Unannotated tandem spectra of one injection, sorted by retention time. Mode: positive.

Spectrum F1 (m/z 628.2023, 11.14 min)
(355.069, 10000)
(223.063, 4800)
(356.069, 4304)
(299.063, 4121)
(225.040, 2474)
(285.008, 2299)
(359.032, 1990)
(357.064, 1782)
(281.050, 1768)
(319.218, 1697)
(371.103, 1697)
(266.998, 1455)
(224.062, 1357)
(286.004, 1324)
(341.027, 1302)
(431.090, 964)
(287.008, 945)
(429.094, 878)

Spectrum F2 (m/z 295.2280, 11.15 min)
(281.050, 10000)
(283.028, 9058)
(267.000, 5352)
(265.019, 4082)
(268.000, 2440)
(249.164, 2051)
(221.117, 1738)
(284.036, 1547)
(119.086, 1469)
(95.085, 1415)
(133.096, 1385)
(225.045, 1324)
(248.992, 1235)
(125.072, 1103)
(161.099, 1079)
(221.188, 1013)
(149.093, 947)
(282.051, 941)

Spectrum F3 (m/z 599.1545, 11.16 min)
(319.225, 10000)
(321.238, 4304)
(320.227, 3925)
(167.041, 3384)
(305.240, 3261)
(115.078, 3222)
(301.168, 3017)
(245.221, 2530)
(263.201, 2003)
(384.182, 1800)
(597.301, 1800)
(400.971, 1787)
(223.043, 1732)
(255.197, 1651)
(325.235, 1597)
(341.200, 1583)
(367.228, 1543)
(305.130, 1516)

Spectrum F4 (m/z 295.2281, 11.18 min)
(281.050, 10000)
(283.031, 7534)
(265.018, 7036)
(266.998, 4563)
(225.039, 3464)
(279.232, 2942)
(248.985, 2031)
(207.029, 1736)
(237.227, 1729)
(109.100, 1699)
(266.014, 1663)
(121.099, 1655)
(161.092, 1620)
(221.198, 1533)
(249.156, 1454)
(95.051, 1447)
(211.165, 1439)
(282.050, 1439)

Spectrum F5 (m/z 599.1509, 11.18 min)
(599.143, 10000)
(319.222, 1644)
(305.249, 1364)
(597.182, 1046)
(513.106, 646)
(321.238, 643)
(337.233, 636)
(271.150, 598)
(305.210, 551)
(199.109, 530)
(323.211, 506)
(144.981, 486)
(282.132, 441)
(320.226, 431)
(270.121, 417)
(400.987, 380)
(277.218, 376)
(281.050, 376)

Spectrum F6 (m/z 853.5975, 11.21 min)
(853.587, 10000)
(355.066, 345)
(357.069, 203)
(299.063, 191)
(267.012, 169)
(851.591, 163)
(109.095, 159)
(488.118, 136)
(851.549, 133)
(445.117, 131)
(370.227, 126)
(187.067, 125)
(226.038, 125)
(437.753, 121)
(524.361, 120)
(357.181, 118)
(688.468, 117)
(233.177, 113)

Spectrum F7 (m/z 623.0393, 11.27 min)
(623.033, 10000)
(540.006, 7852)
(477.989, 3561)
(558.022, 2244)
(475.992, 1881)
(455.989, 1756)
(393.972, 1630)
(413.979, 1198)
(541.010, 1149)
(331.952, 1107)
(321.238, 843)
(415.972, 804)
(269.935, 791)
(621.148, 718)
(351.963, 642)
(457.980, 552)
(373.962, 524)
(478.989, 497)

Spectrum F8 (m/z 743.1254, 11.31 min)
(743.117, 10000)
(623.092, 1475)
(503.074, 688)
(624.092, 410)
(383.057, 262)
(504.080, 231)
(351.055, 229)
(241.048, 225)
(361.072, 223)
(362.073, 217)
(242.052, 199)
(425.080, 197)
(363.075, 137)
(481.099, 120)
(384.057, 119)
(335.215, 108)
(359.029, 102)
(263.035, 97)

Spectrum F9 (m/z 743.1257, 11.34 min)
(743.117, 10000)
(623.095, 1715)
(503.073, 1143)
(624.098, 522)
(504.078, 395)
(383.051, 336)
(241.048, 237)
(242.052, 201)
(625.101, 157)
(362.077, 157)
(361.070, 150)
(263.031, 148)
(482.095, 79)
(505.075, 77)
(483.098, 69)
(481.100, 54)
(384.059, 52)
(337.231, 52)

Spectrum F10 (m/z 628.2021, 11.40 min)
(355.070, 10000)
(223.064, 5010)
(299.062, 4180)
(285.008, 3196)
(281.052, 2729)
(359.027, 2671)
(356.070, 2517)
(225.044, 2225)
(357.064, 2090)
(266.999, 1849)
(371.096, 1501)
(300.061, 1174)
(341.016, 953)
(429.085, 933)
(286.009, 914)
(297.077, 905)
(207.029, 799)
(224.065, 766)

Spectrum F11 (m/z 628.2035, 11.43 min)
(355.069, 10000)
(223.063, 7251)
(299.058, 5786)
(225.042, 4482)
(266.998, 3882)
(285.009, 3645)
(356.069, 3308)
(359.028, 3171)
(371.100, 2766)
(357.068, 2617)
(281.048, 2185)
(341.016, 1553)
(300.061, 1371)
(224.061, 1223)
(343.016, 1113)
(297.079, 987)
(282.053, 978)
(372.102, 974)

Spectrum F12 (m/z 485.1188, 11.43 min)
(485.116, 10000)
(227.037, 3696)
(225.047, 3479)
(283.048, 3137)
(301.059, 2886)
(223.063, 2534)
(226.043, 2485)
(224.065, 2441)
(282.049, 1949)
(302.059, 1942)
(300.066, 1318)
(281.050, 1179)
(207.031, 1163)
(209.033, 1078)
(228.042, 879)
(299.058, 835)
(284.046, 759)
(266.999, 739)

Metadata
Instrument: maXis
Study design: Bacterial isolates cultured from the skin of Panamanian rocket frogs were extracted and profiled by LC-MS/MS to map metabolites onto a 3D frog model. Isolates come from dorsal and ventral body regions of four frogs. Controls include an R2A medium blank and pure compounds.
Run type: standard
Material: viscosin
Title: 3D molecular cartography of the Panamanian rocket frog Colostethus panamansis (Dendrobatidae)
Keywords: Colostethus panamansis, 3D molecular cartography, skin-associated bacteria
Accession: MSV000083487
